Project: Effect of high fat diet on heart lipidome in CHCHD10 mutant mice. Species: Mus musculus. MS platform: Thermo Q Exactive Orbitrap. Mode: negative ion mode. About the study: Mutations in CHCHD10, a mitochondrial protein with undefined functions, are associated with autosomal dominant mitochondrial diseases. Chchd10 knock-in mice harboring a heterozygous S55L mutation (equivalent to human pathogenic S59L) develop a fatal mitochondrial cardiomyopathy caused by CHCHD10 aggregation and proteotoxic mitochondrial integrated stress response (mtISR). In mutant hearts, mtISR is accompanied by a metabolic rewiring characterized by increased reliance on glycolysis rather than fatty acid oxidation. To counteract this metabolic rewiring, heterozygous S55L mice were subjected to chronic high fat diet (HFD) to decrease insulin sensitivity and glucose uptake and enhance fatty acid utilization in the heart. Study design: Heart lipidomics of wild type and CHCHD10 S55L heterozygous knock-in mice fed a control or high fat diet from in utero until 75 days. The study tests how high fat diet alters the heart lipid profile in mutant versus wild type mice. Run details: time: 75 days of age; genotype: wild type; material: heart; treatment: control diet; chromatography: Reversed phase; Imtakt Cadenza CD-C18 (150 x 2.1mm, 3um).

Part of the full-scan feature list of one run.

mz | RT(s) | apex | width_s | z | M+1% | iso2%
210.983 | 126 | 4.9e4 | 9 | - | - | -
261.079 | 126 | 4.7e4 | 6 | - | - | -
364.107 | 127 | 4.5e5 | 7 | - | - | -
251.995 | 127 | 4.4e5 | 8 | 1 | 6 | -
277.074 | 127 | 3.5e5 | 6 | - | - | -
217.012 | 127 | 3.2e5 | 7 | - | - | -
236.021 | 127 | 1.8e5 | 7 | - | - | -
230.036 | 127 | 1.3e5 | 6 | - | - | -
258.050 | 127 | 1.2e5 | 6 | - | - | -
392.120 | 127 | 1.0e5 | 7 | - | - | -
347.079 | 127 | 9.9e4 | 5 | - | - | -
363.111 | 127 | 9.9e4 | 6 | - | - | -
245.048 | 127 | 8.7e4 | 6 | - | - | -
276.078 | 127 | 8.3e4 | 6 | - | - | -
316.121 | 127 | 8.1e4 | 6 | - | - | -
341.080 | 127 | 7.3e4 | 7 | - | - | -
273.050 | 127 | 6.7e4 | 7 | - | - | -
342.089 | 127 | 5.9e4 | 8 | - | - | -
201.038 | 127 | 5.7e4 | 7 | - | - | -
379.087 | 127 | 5.6e4 | 6 | - | - | -
274.034 | 127 | 5.2e4 | 6 | - | - | -
437.215 | 127 | 5.2e4 | 6 | - | - | -
257.076 | 127 | 5.1e4 | 5 | - | - | -
217.053 | 127 | 4.8e4 | 5 | - | - | -
560.081 | 128 | 6.6e4 | 13 | - | - | -
331.085 | 129 | 1.2e5 | 6 | - | - | -
359.125 | 129 | 9.3e4 | 9 | - | - | -
277.123 | 130 | 2.1e5 | 8 | 1 | 16 | -
323.099 | 130 | 1.9e5 | 8 | 1 | 12 | 12
279.073 | 130 | 7.4e4 | 8 | - | - | -
261.135 | 130 | 5.4e4 | 8 | - | - | -
324.146 | 130 | 4.7e4 | 6 | - | - | -
402.138 | 130 | 4.6e4 | 8 | - | - | -
269.044 | 131 | 2.5e5 | 8 | 1 | 14 | 32
355.111 | 131 | 8.0e4 | 8 | - | - | -
233.067 | 131 | 6.4e4 | 14 | - | - | -
298.944 | 134 | 8.0e4 | 7 | - | - | -
514.285 | 135 | 2.0e5 | 10 | 1 | 31 | -
659.396 | 137 | 6.7e4 | 7 | 1 | 29 | -
329.115 | 142 | 5.9e4 | 10 | - | - | -
369.229 | 145 | 8.1e4 | 13 | 1 | 28 | -
242.177 | 154 | 1.8e5 | 10 | 1 | 14 | -
497.169 | 154 | 8.4e4 | 23 | - | - | -
313.120 | 154 | 6.1e4 | 26 | - | - | -
447.135 | 159 | 1.0e5 | 10 | 1 | 24 | -
329.234 | 162 | 8.8e4 | 10 | 1 | 22 | -
488.239 | 196 | 5.9e4 | 11 | 1 | 35 | -
410.222 | 197 | 3.8e5 | 7 | 1 | 24 | 31
499.261 | 197 | 1.5e5 | 10 | 1 | 26 | -
785.476 | 197 | 1.5e5 | 7 | 1 | 49 | 40
464.277 | 197 | 6.6e4 | 10 | 1 | 25 | -
472.223 | 197 | 6.4e4 | 8 | 1 | 25 | -
467.000 | 197 | 4.9e4 | 87 | - | - | -
329.048 | 207 | 4.0e5 | 9 | 1 | 11 | 6
375.053 | 207 | 1.4e5 | 9 | 1 | 13 | 7
392.044 | 207 | 1.0e5 | 9 | 1 | 14 | -
365.024 | 207 | 7.0e4 | 10 | 1 | 12 | 42
581.242 | 211 | 9.3e4 | 10 | 1 | 36 | 9
431.185 | 225 | 2.8e5 | 9 | 1 | 23 | 4
448.175 | 225 | 1.4e5 | 9 | 1 | 24 | 4
421.156 | 225 | 1.2e5 | 9 | 1 | 22 | 33
661.278 | 230 | 6.3e4 | 12 | 1 | 29 | 5
350.126 | 235 | 4.7e4 | 10 | 1 | 16 | -
265.148 | 237 | 3.6e5 | 10 | 1 | 14 | 4
390.241 | 248 | 7.5e4 | 9 | 1 | 24 | -
590.251 | 258 | 1.1e5 | 10 | 1 | 31 | 9
610.317 | 259 | 7.0e4 | 10 | 1 | 37 | -
586.316 | 264 | 5.3e4 | 16 | - | - | -
687.277 | 266 | 4.4e5 | 8 | 1 | 34 | 8
739.249 | 266 | 1.8e5 | 8 | 1 | 32 | 8
704.268 | 266 | 1.3e5 | 8 | 1 | 30 | -
749.248 | 266 | 1.2e5 | 8 | 1 | 39 | -
755.265 | 266 | 1.0e5 | 8 | 1 | 36 | -
703.251 | 266 | 8.1e4 | 8 | - | - | -
719.214 | 266 | 7.4e4 | 8 | 1 | 27 | 57
817.236 | 266 | 5.6e4 | 8 | 1 | 31 | -
677.248 | 266 | 5.5e4 | 8 | 1 | 39 | 29
1239.586 | 266 | 5.0e4 | 7 | 1 | 66 | -
544.269 | 270 | 1.6e5 | 9 | 1 | 29 | 7
396.147 | 270 | 1.2e5 | 15 | 1 | 20 | -
379.157 | 270 | 8.1e4 | 23 | 1 | 22 | -
522.263 | 271 | 9.7e4 | 9 | 1 | 31 | -
309.175 | 273 | 1.0e5 | 9 | 1 | 17 | -
279.164 | 275 | 9.7e4 | 9 | 1 | 14 | -
555.274 | 276 | 1.8e5 | 9 | 1 | 32 | 6
481.203 | 277 | 1.0e5 | 9 | 1 | 34 | -
645.306 | 278 | 1.4e5 | 9 | 1 | 35 | 8
512.300 | 281 | 1.1e5 | 9 | 1 | 24 | -
562.316 | 285 | 2.4e5 | 10 | 1 | 33 | 5
531.274 | 289 | 9.4e4 | 9 | 1 | 32 | -
481.258 | 289 | 7.4e4 | 15 | 1 | 26 | -
353.201 | 292 | 6.0e4 | 10 | 1 | 21 | -
563.257 | 294 | 1.0e5 | 13 | 1 | 38 | -
575.260 | 298 | 6.7e4 | 6 | - | - | -
780.246 | 298 | 4.8e4 | 12 | - | - | -
748.306 | 299 | 5.3e5 | 10 | 1 | 33 | 8
512.299 | 299 | 4.0e5 | 9 | 1 | 27 | -
732.290 | 299 | 3.9e5 | 12 | 1 | 31 | -
474.262 | 299 | 7.7e4 | 7 | - | - | -
878.264 | 299 | 7.6e4 | 13 | - | - | -
